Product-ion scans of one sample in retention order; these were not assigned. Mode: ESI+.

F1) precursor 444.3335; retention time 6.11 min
{"MZ": [357.150, 98.977, 403.793, 342.192, 413.239, 359.015, 388.147, 392.191, 427.183, 266.779], "intensity": [100.00, 52.29, 51.37, 48.63, 45.87, 41.28, 40.36, 39.45, 38.53, 37.62]}

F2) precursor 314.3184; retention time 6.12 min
{"MZ": [135.018, 230.898, 269.225, 109.103, 189.168, 305.070, 312.172, 210.067, 305.170, 285.146], "intensity": [100.00, 100.00, 88.33, 83.32, 83.32, 76.65, 76.65, 71.65, 64.98, 63.31]}

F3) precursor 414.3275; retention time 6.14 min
{"MZ": [295.267, 132.908, 384.090, 99.043, 368.743, 295.233, 313.203, 359.016, 397.311, 412.348], "intensity": [100.00, 72.62, 72.62, 69.88, 69.88, 65.77, 65.77, 65.77, 65.77, 60.27]}

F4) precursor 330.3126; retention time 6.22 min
{"MZ": [312.327, 119.091, 103.055, 313.335, 96.093, 237.843, 282.312, 327.327, 294.314, 310.302], "intensity": [100.00, 70.18, 59.05, 53.49, 44.46, 42.36, 36.82, 34.03, 33.33, 31.95]}

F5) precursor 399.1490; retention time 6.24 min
{"MZ": [283.263, 296.297, 184.086, 109.103, 204.960, 293.203, 381.199, 95.029, 396.748, 294.062], "intensity": [100.00, 11.57, 10.26, 9.45, 9.12, 8.63, 8.63, 8.47, 8.47, 8.31]}

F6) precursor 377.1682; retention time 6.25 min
{"MZ": [297.240, 298.241, 363.171, 207.102, 375.128, 374.350, 311.179, 339.186, 311.115, 375.197], "intensity": [100.00, 82.71, 34.62, 32.69, 30.13, 26.29, 23.07, 21.79, 19.87, 18.59]}

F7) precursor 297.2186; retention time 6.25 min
{"MZ": [277.213, 257.251, 239.234, 142.123, 277.250, 259.206, 294.243, 251.138, 193.166, 239.145], "intensity": [100.00, 36.82, 28.88, 23.85, 23.43, 23.01, 21.75, 20.51, 19.25, 19.25]}

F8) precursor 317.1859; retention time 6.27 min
{"MZ": [315.226, 199.011, 234.983, 277.204, 267.173, 314.215, 157.122, 176.939, 276.029, 287.002], "intensity": [100.00, 29.61, 25.71, 25.15, 22.35, 22.35, 21.79, 19.56, 17.87, 15.09]}

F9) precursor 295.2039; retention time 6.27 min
{"MZ": [293.245, 293.172, 277.217, 160.133, 256.275, 142.124, 281.051, 111.118, 161.138, 255.225], "intensity": [100.00, 59.23, 54.10, 50.44, 17.85, 15.01, 14.45, 13.32, 13.32, 13.04]}

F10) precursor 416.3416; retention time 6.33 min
{"MZ": [297.280, 298.282, 299.284, 370.328, 323.227, 365.363, 198.142, 350.343, 331.332, 304.967], "intensity": [100.00, 23.58, 16.21, 13.26, 11.79, 11.58, 11.37, 10.53, 10.32, 10.11]}

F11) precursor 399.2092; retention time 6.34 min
{"MZ": [319.283, 151.097, 283.263, 133.086, 297.282, 320.284, 296.296, 233.050, 98.887, 211.009], "intensity": [100.00, 35.69, 27.83, 19.96, 18.54, 17.94, 15.93, 12.90, 12.10, 11.69]}

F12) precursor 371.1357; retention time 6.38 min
{"MZ": [283.266, 284.267, 368.348, 328.204, 369.358, 329.188, 367.289, 226.769, 136.925, 266.224], "intensity": [100.00, 46.56, 45.86, 31.60, 30.92, 23.28, 19.10, 17.02, 16.68, 16.68]}

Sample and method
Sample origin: Homo sapiens
Acquired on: maXis
Material: skin swab
Clinical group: healthy
Method: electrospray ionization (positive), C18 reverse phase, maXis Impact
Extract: ethanol-water (1:1)
Study: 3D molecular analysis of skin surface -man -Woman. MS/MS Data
